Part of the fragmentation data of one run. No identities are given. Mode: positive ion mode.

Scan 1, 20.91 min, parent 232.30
{"peaks": [[79.0251,0.08],[81.0738,0.16],[84.9393,0.06],[86.9814,0.05],[97.0796,0.04],[107.1139,0.09],[108.9970,0.13],[113.9225,0.36],[116.0467,0.11],[146.9093,0.06],[151.1440,0.07],[151.9438,0.06],[158.9962,0.06],[161.9649,0.22],[167.9538,0.08],[172.1983,0.33],[174.2261,0.04],[185.1288,0.18],[186.0848,0.64],[189.2171,0.09],[196.1749,1.00],[199.9542,0.15],[202.2220,0.05],[203.8763,0.11],[204.9186,0.25],[206.0235,0.06],[208.8537,0.05],[214.1110,0.60],[216.9888,0.25],[217.9825,0.29],[226.8308,0.21]]}

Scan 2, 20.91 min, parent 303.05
{"peaks": [[116.1354,0.09],[123.0389,0.15],[132.9311,0.17],[134.9002,0.10],[141.0714,0.04],[179.0413,0.37],[188.9520,0.14],[202.9641,0.10],[205.2014,0.22],[207.1818,0.26],[209.2265,0.23],[213.2556,0.12],[217.2316,0.40],[227.2093,0.06],[244.1043,0.12],[245.2380,0.17],[257.0993,0.31],[261.0772,0.18],[267.0994,0.18],[268.1368,0.09],[275.2219,0.51],[284.0767,0.09],[285.1799,1.00],[288.1985,0.06]]}

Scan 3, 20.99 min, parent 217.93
{"peaks": [[96.9042,0.02],[99.9044,0.03],[107.0223,0.02],[111.9568,0.04],[115.8754,0.31],[119.9238,0.02],[121.0984,0.01],[127.0083,0.08],[130.1237,0.09],[133.0820,0.01],[136.0798,0.04],[140.0617,0.02],[146.0703,0.01],[147.1139,0.11],[148.0820,0.04],[158.0946,0.03],[159.0484,0.13],[160.1915,0.06],[161.1586,0.03],[171.9001,1.00],[176.2167,0.07],[176.8601,0.04],[182.1565,0.05],[190.0979,0.18],[194.8675,0.20],[200.0630,0.19],[201.0751,0.19],[203.2478,0.12],[205.9100,0.05],[208.8190,0.04]]}

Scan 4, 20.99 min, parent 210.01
{"peaks": [[84.8832,0.11],[96.9199,0.06],[98.0288,0.10],[99.0568,0.05],[111.1113,0.03],[112.0935,0.03],[117.9022,0.05],[128.0865,0.10],[136.1362,0.08],[138.1545,0.18],[140.9497,0.09],[151.8905,0.06],[154.0639,0.28],[161.1644,0.22],[164.0686,0.03],[165.1725,0.08],[165.9848,0.08],[169.0855,0.10],[174.0699,0.11],[174.7900,0.04],[181.9987,0.30],[186.1706,0.05],[187.0020,0.07],[192.1636,1.00],[193.1329,0.36],[194.0093,0.08],[197.8134,0.72]]}

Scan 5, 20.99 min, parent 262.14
{"peaks": [[85.1127,0.13],[87.9979,0.07],[127.1446,0.06],[133.8475,0.31],[147.1864,0.06],[158.1668,0.09],[163.9897,0.34],[179.7956,0.05],[187.0590,0.09],[190.0546,0.34],[194.8252,0.08],[200.0149,0.05],[206.0811,0.36],[216.2187,0.36],[218.2322,0.45],[219.9415,0.35],[225.9625,0.16],[234.2756,0.15],[236.9119,0.07],[238.7603,1.00],[240.8945,0.37],[244.1601,0.31],[244.9553,0.07],[247.1850,0.04],[250.0599,0.67],[251.1830,0.17],[252.8339,0.56],[256.9629,0.14]]}

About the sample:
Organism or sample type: Okeania plumata
MS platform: LTQ Advantage Max spectrometer
Study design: Cyanobacterial samples of Okeania plumata analysed by LC-MS/MS for molecular networking on GNPS. The runs appear to be separate collections or isolates with no designed treatment comparison.
Material: cyanobacteria
Method: LTQ Advantage Max
Data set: Cyanobacteria, Okeania plumata
